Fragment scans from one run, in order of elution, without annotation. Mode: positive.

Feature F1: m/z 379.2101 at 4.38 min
peak_list <- data.frame(mz = c(214.954, 149.025, 280.095, 379.213, 258.955, 362.340, 256.959, 318.973, 217.009, 257.959, 256.967, 261.153, 195.037, 279.088),
  intensity = c(100, 95, 90, 75, 40, 37, 34, 33, 24, 23, 23, 20, 19, 18))

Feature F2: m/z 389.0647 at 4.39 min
peak_list <- data.frame(mz = c(195.036, 116.968, 371.054, 389.064, 134.978),
  intensity = c(100, 31, 19, 6, 4))

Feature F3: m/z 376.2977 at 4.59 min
peak_list <- data.frame(mz = c(341.302, 359.315, 267.267, 285.277, 256.962, 71.088, 95.088, 249.261, 166.057, 358.170, 109.099, 97.104, 100.111, 359.120),
  intensity = c(100, 62, 27, 8, 6, 5, 5, 3, 3, 3, 3, 2, 2, 2))

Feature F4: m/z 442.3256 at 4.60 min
peak_list <- data.frame(mz = c(360.323, 442.329, 104.994, 407.249, 100.112),
  intensity = c(100, 46, 17, 6, 4))

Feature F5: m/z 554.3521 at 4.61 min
peak_list <- data.frame(mz = c(217.017, 554.351, 360.322, 371.100),
  intensity = c(100, 22, 6, 2))

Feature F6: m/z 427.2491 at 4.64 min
peak_list <- data.frame(mz = c(427.248, 179.000, 164.985, 247.063, 261.079, 194.995, 180.981, 329.142, 88.077, 263.060, 89.079, 232.983, 219.033, 192.983),
  intensity = c(100, 21, 12, 10, 3, 3, 3, 2, 2, 1, 1, 1, 1, 1))

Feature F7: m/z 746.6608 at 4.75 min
peak_list <- data.frame(mz = c(409.328, 360.324, 746.662),
  intensity = c(100, 42, 12))

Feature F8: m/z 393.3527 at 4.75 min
peak_list <- data.frame(mz = c(393.356, 149.023, 113.060, 151.028, 150.026, 320.221, 99.062, 114.063, 109.103, 95.085, 67.056, 201.159, 319.324),
  intensity = c(100, 11, 5, 4, 3, 3, 2, 2, 1, 1, 1, 1, 1))

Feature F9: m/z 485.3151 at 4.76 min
peak_list <- data.frame(mz = c(351.254, 485.314, 369.270, 425.294, 425.325, 351.296, 191.022, 85.031, 195.043),
  intensity = c(100, 85, 19, 18, 7, 4, 4, 3, 3))

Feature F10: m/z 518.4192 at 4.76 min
peak_list <- data.frame(mz = c(518.416, 100.113, 360.307, 100.126, 55.059, 324.228, 83.090),
  intensity = c(100, 19, 7, 7, 3, 2, 2))

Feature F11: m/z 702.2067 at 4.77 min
peak_list <- data.frame(mz = c(702.211, 355.069, 371.101, 445.119, 429.086, 643.292, 341.019, 644.295, 281.051, 223.063, 297.083, 266.998, 667.174, 651.144),
  intensity = c(100, 73, 66, 49, 48, 44, 31, 29, 22, 16, 12, 12, 10, 5))

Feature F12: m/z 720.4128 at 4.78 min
peak_list <- data.frame(mz = c(720.411, 100.114, 621.308, 83.087, 509.182, 565.245, 718.110, 605.550),
  intensity = c(100, 14, 10, 1, 1, 1, 1, 1))

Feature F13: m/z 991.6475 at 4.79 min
peak_list <- data.frame(mz = c(991.653, 621.306, 370.367, 622.308, 638.335, 371.360, 643.291, 683.242, 371.327, 970.934, 433.149, 623.303, 370.353, 621.331),
  intensity = c(100, 39, 22, 18, 17, 16, 6, 5, 5, 4, 4, 4, 3, 3))

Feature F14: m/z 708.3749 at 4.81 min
peak_list <- data.frame(mz = c(708.377, 621.308, 88.077, 565.246, 509.183, 706.108),
  intensity = c(100, 15, 11, 2, 1, 1))

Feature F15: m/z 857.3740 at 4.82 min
peak_list <- data.frame(mz = c(237.083, 857.379, 672.505, 195.036, 116.969, 671.529, 643.286, 597.495),
  intensity = c(100, 37, 31, 19, 3, 2, 2, 2))

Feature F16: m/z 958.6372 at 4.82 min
peak_list <- data.frame(mz = c(621.307, 958.641, 565.246, 509.183),
  intensity = c(100, 41, 10, 9))

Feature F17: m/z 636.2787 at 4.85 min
peak_list <- data.frame(mz = c(621.310, 522.948, 565.238, 509.182, 442.365, 494.912, 217.018, 619.305, 540.945, 191.118, 184.067, 73.031, 619.483, 441.308),
  intensity = c(100, 58, 24, 23, 17, 14, 14, 13, 10, 9, 8, 5, 5, 4))

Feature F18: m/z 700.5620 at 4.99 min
peak_list <- data.frame(mz = c(682.563, 700.557, 264.269, 520.500, 184.074, 502.489, 571.479, 659.283, 383.246, 490.497, 683.536, 493.388, 571.459, 504.503),
  intensity = c(100, 65, 49, 43, 18, 15, 12, 8, 8, 6, 6, 5, 5, 5))

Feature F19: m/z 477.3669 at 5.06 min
peak_list <- data.frame(mz = c(477.370, 59.063, 445.359, 195.031),
  intensity = c(100, 75, 5, 4))

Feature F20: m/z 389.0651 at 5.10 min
peak_list <- data.frame(mz = c(195.036, 116.968, 371.054, 389.064, 134.979),
  intensity = c(100, 26, 21, 7, 4))

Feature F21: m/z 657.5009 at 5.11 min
peak_list <- data.frame(mz = c(657.495, 640.429, 581.437, 469.376, 599.427, 195.033, 392.349, 640.405, 59.064, 469.362, 119.086, 195.048, 59.074),
  intensity = c(100, 26, 23, 19, 15, 12, 8, 4, 4, 4, 4, 2, 2))

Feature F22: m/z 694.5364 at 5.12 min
peak_list <- data.frame(mz = c(694.528, 579.530, 458.416, 677.442, 692.321, 119.085, 577.529, 133.061),
  intensity = c(100, 18, 13, 10, 1, 1, 1, 1))

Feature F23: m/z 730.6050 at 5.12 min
peak_list <- data.frame(mz = c(730.596, 59.063, 184.073, 195.032, 392.289, 339.290, 712.435, 116.989),
  intensity = c(100, 14, 6, 3, 3, 3, 3, 2))

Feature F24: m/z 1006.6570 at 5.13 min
peak_list <- data.frame(mz = c(1006.651, 765.391, 944.449, 821.443, 653.247, 709.310, 259.166, 944.473, 709.339, 765.354, 946.463, 599.317, 944.508, 635.242),
  intensity = c(100, 13, 10, 9, 9, 7, 5, 5, 5, 5, 5, 4, 4, 3))

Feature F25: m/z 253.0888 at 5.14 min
peak_list <- data.frame(mz = c(195.036, 116.968, 59.063, 253.088, 134.979, 114.951, 152.989, 88.938),
  intensity = c(100, 66, 38, 11, 6, 3, 2, 2))

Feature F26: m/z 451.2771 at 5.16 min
peak_list <- data.frame(mz = c(59.062, 390.971, 451.276, 434.324, 149.024, 197.047, 195.043, 348.937, 85.104, 71.089, 100.112, 195.034, 274.958, 59.088),
  intensity = c(100, 98, 60, 57, 47, 18, 16, 12, 12, 11, 10, 7, 5, 5))

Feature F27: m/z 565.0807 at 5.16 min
peak_list <- data.frame(mz = c(371.053, 195.035, 329.007, 565.087, 310.996, 353.043, 268.951, 116.969),
  intensity = c(100, 27, 12, 7, 5, 5, 4, 3))

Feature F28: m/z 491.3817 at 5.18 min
peak_list <- data.frame(mz = c(59.062, 456.352, 195.036, 100.110, 459.206),
  intensity = c(100, 67, 39, 29, 4))

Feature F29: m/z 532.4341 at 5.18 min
peak_list <- data.frame(mz = c(532.431, 195.036, 100.113, 515.341, 514.763, 134.982, 83.087),
  intensity = c(100, 88, 47, 20, 9, 3, 2))

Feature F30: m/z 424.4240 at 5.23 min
peak_list <- data.frame(mz = c(424.425, 59.064, 239.152, 407.336, 407.305, 133.087, 149.024, 381.393, 379.195, 165.093, 195.034, 100.115, 407.378),
  intensity = c(100, 82, 19, 17, 14, 11, 8, 8, 6, 5, 4, 3, 2))

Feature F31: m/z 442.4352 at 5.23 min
peak_list <- data.frame(mz = c(59.063, 442.435, 384.312),
  intensity = c(100, 94, 2))

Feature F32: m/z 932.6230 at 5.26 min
peak_list <- data.frame(mz = c(932.610, 872.479, 259.170, 699.539, 785.442, 915.598, 872.443, 503.183, 672.491, 859.523, 915.547, 699.510, 873.479, 800.601),
  intensity = c(100, 97, 85, 64, 62, 44, 33, 33, 26, 21, 18, 18, 16, 16))

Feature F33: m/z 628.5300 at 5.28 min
peak_list <- data.frame(mz = c(195.040, 370.271, 388.287, 371.102, 353.249, 223.057, 267.004, 355.075, 196.039, 352.260, 271.205, 341.287, 253.202, 309.181),
  intensity = c(100, 92, 72, 51, 31, 30, 29, 28, 27, 19, 18, 15, 15, 14))

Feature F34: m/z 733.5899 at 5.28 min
peak_list <- data.frame(mz = c(675.539, 184.074, 675.576, 185.079, 59.064, 104.108),
  intensity = c(100, 59, 8, 3, 3, 2))

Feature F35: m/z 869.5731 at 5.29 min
peak_list <- data.frame(mz = c(675.544, 869.567, 184.073, 609.521, 754.613, 675.480, 811.349, 195.038),
  intensity = c(100, 27, 26, 7, 7, 4, 4, 2))

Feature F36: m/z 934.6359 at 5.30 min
peak_list <- data.frame(mz = c(934.635, 749.422, 693.361, 527.300, 637.300, 731.413, 805.486, 581.238, 471.237, 675.351, 415.174, 619.290, 563.227, 861.549),
  intensity = c(100, 41, 27, 22, 19, 18, 14, 14, 13, 12, 11, 8, 6, 6))

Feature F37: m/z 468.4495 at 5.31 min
peak_list <- data.frame(mz = c(468.450, 59.062, 283.175, 401.340, 380.392, 133.083, 180.169, 451.456, 451.435, 451.342, 89.062, 127.110, 451.357),
  intensity = c(100, 93, 23, 11, 11, 10, 9, 9, 6, 6, 5, 5, 3))

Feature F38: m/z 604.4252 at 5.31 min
peak_list <- data.frame(mz = c(195.037, 604.431, 116.969, 602.441, 527.226, 441.990),
  intensity = c(100, 19, 7, 4, 3, 3))

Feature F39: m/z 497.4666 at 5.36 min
peak_list <- data.frame(mz = c(497.466, 283.178, 410.391, 284.177, 195.041, 130.086, 434.453, 59.067, 410.414, 177.108, 221.174, 480.396, 84.080),
  intensity = c(100, 11, 8, 8, 5, 5, 5, 5, 5, 3, 2, 2, 1))

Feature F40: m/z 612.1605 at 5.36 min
peak_list <- data.frame(mz = c(281.051, 355.069, 297.084, 612.166, 223.065, 299.065, 207.031, 595.136, 373.083, 371.102, 487.047, 265.015, 266.995, 595.160),
  intensity = c(100, 73, 68, 61, 32, 23, 15, 14, 10, 8, 8, 6, 6, 5))

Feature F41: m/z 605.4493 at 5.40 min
peak_list <- data.frame(mz = c(217.017, 411.049, 59.064, 195.037, 266.173, 232.985),
  intensity = c(100, 86, 23, 21, 9, 4))

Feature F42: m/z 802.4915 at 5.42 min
peak_list <- data.frame(mz = c(608.463, 184.072, 590.454),
  intensity = c(100, 9, 4))

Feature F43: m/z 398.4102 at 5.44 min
peak_list <- data.frame(mz = c(59.063, 398.410, 340.360, 100.113, 381.248),
  intensity = c(100, 32, 18, 3, 2))

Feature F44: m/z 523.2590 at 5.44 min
peak_list <- data.frame(mz = c(523.262, 159.082, 464.341, 195.036, 315.029, 366.777, 253.124, 358.263, 256.982, 141.068, 359.013, 145.066, 131.087, 107.046),
  intensity = c(100, 22, 22, 16, 14, 10, 8, 6, 5, 5, 4, 4, 4, 3))

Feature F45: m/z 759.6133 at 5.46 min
peak_list <- data.frame(mz = c(701.551, 184.072, 759.613, 654.517, 618.517, 492.475, 574.483, 672.540),
  intensity = c(100, 35, 25, 6, 5, 5, 4, 2))

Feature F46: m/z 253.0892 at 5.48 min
peak_list <- data.frame(mz = c(195.036, 116.968, 59.063, 253.089, 134.978, 152.990, 114.953, 88.937),
  intensity = c(100, 69, 44, 8, 6, 3, 2, 2))

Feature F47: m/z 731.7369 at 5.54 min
peak_list <- data.frame(mz = c(366.372, 655.533, 713.607, 184.072, 731.736, 673.549, 265.270, 493.483, 264.267, 723.453, 59.062, 308.292, 714.541, 493.458),
  intensity = c(100, 95, 78, 75, 46, 35, 31, 23, 21, 16, 15, 15, 13, 12))

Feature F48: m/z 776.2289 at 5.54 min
peak_list <- data.frame(mz = c(776.229, 355.068, 371.100, 445.116, 429.087, 281.051, 341.016, 503.102, 741.192, 266.997, 223.064, 297.082, 519.135, 415.037),
  intensity = c(100, 48, 48, 28, 24, 20, 19, 17, 17, 8, 8, 8, 5, 4))

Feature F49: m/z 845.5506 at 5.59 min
peak_list <- data.frame(mz = c(811.563, 585.522, 713.599, 711.596, 845.550, 731.609, 549.544, 729.603, 712.585, 550.541, 184.074, 730.607, 265.276, 810.557),
  intensity = c(100, 64, 64, 61, 30, 26, 14, 14, 11, 11, 10, 8, 7, 7))

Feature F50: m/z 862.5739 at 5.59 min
peak_list <- data.frame(mz = c(585.520, 845.548, 677.548, 862.564, 804.550, 602.523),
  intensity = c(100, 38, 32, 29, 12, 4))

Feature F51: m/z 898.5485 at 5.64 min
peak_list <- data.frame(mz = c(704.520, 898.552, 184.074, 611.536),
  intensity = c(100, 32, 12, 4))

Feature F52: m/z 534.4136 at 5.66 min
peak_list <- data.frame(mz = c(534.417, 88.076, 313.272, 427.087, 439.127, 397.044, 195.033, 323.238, 447.373, 196.052, 159.084),
  intensity = c(100, 47, 36, 14, 11, 10, 8, 7, 6, 4, 3))

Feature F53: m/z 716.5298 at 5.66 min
peak_list <- data.frame(mz = c(716.524, 681.537, 184.075, 699.555, 698.555, 609.269, 573.492, 536.495, 575.495, 313.271, 518.485, 263.254, 681.557, 264.267),
  intensity = c(100, 29, 28, 15, 13, 11, 10, 8, 7, 7, 7, 7, 6, 6))

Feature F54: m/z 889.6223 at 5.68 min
peak_list <- data.frame(mz = c(612.540, 872.568, 611.535),
  intensity = c(100, 39, 19))

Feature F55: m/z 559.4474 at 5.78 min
peak_list <- data.frame(mz = c(559.448, 59.063),
  intensity = c(100, 51))

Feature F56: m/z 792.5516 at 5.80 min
peak_list <- data.frame(mz = c(649.515, 792.546, 607.545, 605.537, 606.540, 775.526, 195.037, 339.289, 734.558, 184.075, 604.531),
  intensity = c(100, 74, 29, 20, 12, 9, 9, 5, 3, 3, 2))

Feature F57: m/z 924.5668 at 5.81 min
peak_list <- data.frame(mz = c(730.532, 924.556, 184.073),
  intensity = c(100, 29, 10))

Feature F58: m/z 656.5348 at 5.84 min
peak_list <- data.frame(mz = c(656.537, 59.063, 591.369, 309.043, 195.036, 639.435, 549.288, 621.427, 281.013, 282.280, 579.334, 383.234, 325.038, 639.322),
  intensity = c(100, 18, 11, 7, 3, 3, 3, 3, 2, 2, 2, 1, 1, 1))

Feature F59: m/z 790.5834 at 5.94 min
peak_list <- data.frame(mz = c(605.540, 604.537, 603.534, 649.509),
  intensity = c(100, 20, 15, 2))

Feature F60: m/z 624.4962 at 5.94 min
peak_list <- data.frame(mz = c(624.493, 386.272, 368.261, 340.266, 360.259, 122.029, 342.248, 184.075, 76.022, 589.479, 439.355, 388.290, 351.249, 607.417),
  intensity = c(100, 27, 27, 10, 10, 9, 9, 4, 3, 3, 3, 3, 2, 2))

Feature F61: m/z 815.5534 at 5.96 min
peak_list <- data.frame(mz = c(630.547, 815.553, 757.553, 629.539, 628.536, 184.073, 756.549, 627.533, 342.307, 341.303),
  intensity = c(100, 93, 72, 16, 15, 12, 5, 4, 3, 3))

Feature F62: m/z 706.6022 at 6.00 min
peak_list <- data.frame(mz = c(184.074, 185.077, 186.078, 563.502, 187.081, 688.573, 704.309, 125.000),
  intensity = c(100, 34, 27, 16, 4, 4, 3, 3))

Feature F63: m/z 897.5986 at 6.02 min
peak_list <- data.frame(mz = c(703.572, 897.594, 184.073),
  intensity = c(100, 21, 18))

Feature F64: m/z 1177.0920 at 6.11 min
peak_list <- data.frame(mz = c(404.388, 369.352, 790.739, 386.379, 387.359),
  intensity = c(100, 99, 45, 4, 2))

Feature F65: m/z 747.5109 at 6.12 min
peak_list <- data.frame(mz = c(339.289, 340.292, 184.074, 386.277, 385.275, 606.495, 362.243, 311.270, 310.275, 363.248, 562.527, 312.259, 729.514, 507.293),
  intensity = c(100, 95, 66, 57, 41, 31, 28, 23, 22, 18, 12, 9, 8, 7))

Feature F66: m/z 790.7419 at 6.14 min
peak_list <- data.frame(mz = c(369.352, 404.388, 605.541, 184.073, 649.515, 604.536, 603.535, 386.378),
  intensity = c(100, 32, 28, 6, 5, 4, 3, 2))

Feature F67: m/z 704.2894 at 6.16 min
peak_list <- data.frame(mz = c(184.074, 185.077, 282.280, 686.565, 124.999),
  intensity = c(100, 16, 7, 4, 3))

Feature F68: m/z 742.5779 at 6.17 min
peak_list <- data.frame(mz = c(724.569, 742.573, 562.515, 544.506, 262.253, 601.507, 532.505, 580.525, 546.526, 250.253),
  intensity = c(100, 53, 39, 35, 22, 16, 6, 4, 4, 3))

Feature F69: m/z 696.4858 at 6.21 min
peak_list <- data.frame(mz = c(696.495, 307.227, 390.279, 555.472, 553.505, 361.281, 430.233, 679.432, 679.538, 336.237, 149.098, 292.305, 678.500, 553.530),
  intensity = c(100, 28, 23, 12, 7, 4, 4, 3, 2, 2, 2, 1, 1, 1))

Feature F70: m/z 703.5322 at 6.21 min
peak_list <- data.frame(mz = c(184.074, 577.520, 685.566, 125.000),
  intensity = c(100, 23, 6, 2))

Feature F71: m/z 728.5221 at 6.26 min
peak_list <- data.frame(mz = c(728.513, 587.503, 669.444, 706.537, 184.073, 707.538, 545.451, 447.285, 183.042, 566.549, 710.587, 548.533, 710.567, 523.477),
  intensity = c(100, 15, 11, 8, 6, 6, 6, 5, 4, 4, 4, 3, 3, 2))

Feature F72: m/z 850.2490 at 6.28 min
peak_list <- data.frame(mz = c(850.248, 355.068, 371.102, 445.118, 429.088, 341.020, 815.211, 281.053, 266.997, 503.103, 297.083, 577.122, 223.066, 665.562),
  intensity = c(100, 45, 29, 16, 14, 13, 13, 10, 5, 3, 3, 3, 3, 3))

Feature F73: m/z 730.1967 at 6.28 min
peak_list <- data.frame(mz = c(184.073, 185.075, 308.292, 310.309, 124.999, 711.569, 712.568),
  intensity = c(100, 9, 6, 2, 2, 2, 2))

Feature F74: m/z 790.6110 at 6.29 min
peak_list <- data.frame(mz = c(605.545, 732.550, 607.160, 607.351, 352.285, 606.583, 607.535, 606.951, 339.289, 603.613, 341.305, 265.252, 267.268, 606.610),
  intensity = c(100, 13, 12, 9, 8, 7, 7, 6, 5, 5, 4, 4, 3, 3))

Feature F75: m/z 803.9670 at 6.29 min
peak_list <- data.frame(mz = c(605.543, 352.285, 341.304, 339.287, 265.249, 184.072, 267.263, 603.596, 618.563, 732.551, 607.156, 603.640, 354.304, 611.593),
  intensity = c(100, 17, 13, 12, 10, 9, 9, 9, 8, 6, 4, 4, 4, 3))

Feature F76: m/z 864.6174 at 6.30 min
peak_list <- data.frame(mz = c(806.566, 864.618, 184.073, 679.564, 766.644),
  intensity = c(100, 18, 12, 4, 2))

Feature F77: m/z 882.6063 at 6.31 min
peak_list <- data.frame(mz = c(605.548, 882.597, 865.579, 184.073),
  intensity = c(100, 62, 13, 7))

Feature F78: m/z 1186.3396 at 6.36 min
peak_list <- data.frame(mz = c(790.557, 605.548, 791.560, 606.552, 792.563, 607.556),
  intensity = c(100, 99, 93, 81, 28, 20))

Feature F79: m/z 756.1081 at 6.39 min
peak_list <- data.frame(mz = c(184.073, 262.253, 572.474, 733.564, 734.557, 550.502, 573.464, 735.549, 696.466, 697.480, 696.445, 721.449, 732.547, 125.002),
  intensity = c(100, 17, 16, 9, 9, 8, 8, 6, 6, 6, 5, 5, 5, 5))

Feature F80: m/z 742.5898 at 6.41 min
peak_list <- data.frame(mz = c(601.508, 600.504, 599.500, 184.073, 314.276, 627.533, 313.273, 315.279),
  intensity = c(100, 14, 9, 6, 5, 4, 4, 3))

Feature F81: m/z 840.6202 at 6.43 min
peak_list <- data.frame(mz = c(782.565, 699.531, 655.563, 184.073),
  intensity = c(100, 70, 56, 13))

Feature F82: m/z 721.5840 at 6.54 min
peak_list <- data.frame(mz = c(524.474, 184.073, 313.274, 314.277, 285.243, 542.484, 523.469, 286.245, 185.077, 541.480, 704.532, 580.536, 719.250, 125.000),
  intensity = c(100, 85, 34, 31, 31, 27, 25, 25, 16, 6, 4, 3, 3, 2))

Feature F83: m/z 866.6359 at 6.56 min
peak_list <- data.frame(mz = c(808.582, 681.579, 184.073, 725.548),
  intensity = c(100, 71, 11, 2))

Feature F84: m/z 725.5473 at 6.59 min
peak_list <- data.frame(mz = c(584.508, 339.288, 340.291, 386.243, 387.249, 335.257, 338.277, 336.262, 390.277, 337.272, 391.278, 388.259, 389.265, 707.521),
  intensity = c(100, 96, 95, 49, 45, 27, 25, 25, 21, 20, 16, 12, 10, 9))

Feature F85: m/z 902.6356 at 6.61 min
peak_list <- data.frame(mz = c(804.667, 822.647, 902.632, 642.602, 842.561, 708.537, 624.598, 707.538, 184.072, 660.618, 785.634, 784.581, 603.529, 785.581),
  intensity = c(100, 79, 68, 48, 37, 21, 14, 9, 8, 8, 8, 8, 8, 6))

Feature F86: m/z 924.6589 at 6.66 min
peak_list <- data.frame(mz = c(792.667, 890.633, 810.678, 630.616, 612.605, 648.624, 264.268, 907.652, 872.624),
  intensity = c(100, 61, 45, 25, 9, 7, 6, 5, 5))

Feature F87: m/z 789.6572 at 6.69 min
peak_list <- data.frame(mz = c(731.603, 184.073, 604.535),
  intensity = c(100, 27, 8))

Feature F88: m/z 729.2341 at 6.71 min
peak_list <- data.frame(mz = c(567.551, 548.536, 549.533, 711.608, 184.074, 264.273, 566.541, 711.580, 549.553, 265.272, 283.278, 282.277, 248.255, 531.538),
  intensity = c(100, 88, 77, 67, 55, 50, 42, 22, 20, 12, 11, 9, 8, 4))

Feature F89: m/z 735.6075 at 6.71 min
peak_list <- data.frame(mz = c(184.074, 185.077, 733.210, 125.001),
  intensity = c(100, 32, 7, 5))

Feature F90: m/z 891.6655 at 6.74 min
peak_list <- data.frame(mz = c(793.671, 811.681, 631.620, 613.610, 264.269, 630.616, 265.273, 649.630, 792.667, 873.630),
  intensity = c(100, 27, 22, 9, 8, 5, 4, 4, 3, 3))

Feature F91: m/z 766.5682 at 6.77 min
peak_list <- data.frame(mz = c(766.559, 625.515, 184.073),
  intensity = c(100, 64, 13))

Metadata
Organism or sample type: Mus musculus
Study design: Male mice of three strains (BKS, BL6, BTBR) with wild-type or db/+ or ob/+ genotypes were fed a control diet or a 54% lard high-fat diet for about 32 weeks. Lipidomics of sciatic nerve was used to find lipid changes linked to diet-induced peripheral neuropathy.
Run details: material: sciatic nerve; genotype: wild type; strain: BTBR; time: 36 weeks of age; treatment: control diet; method: QTOF positive mode
Data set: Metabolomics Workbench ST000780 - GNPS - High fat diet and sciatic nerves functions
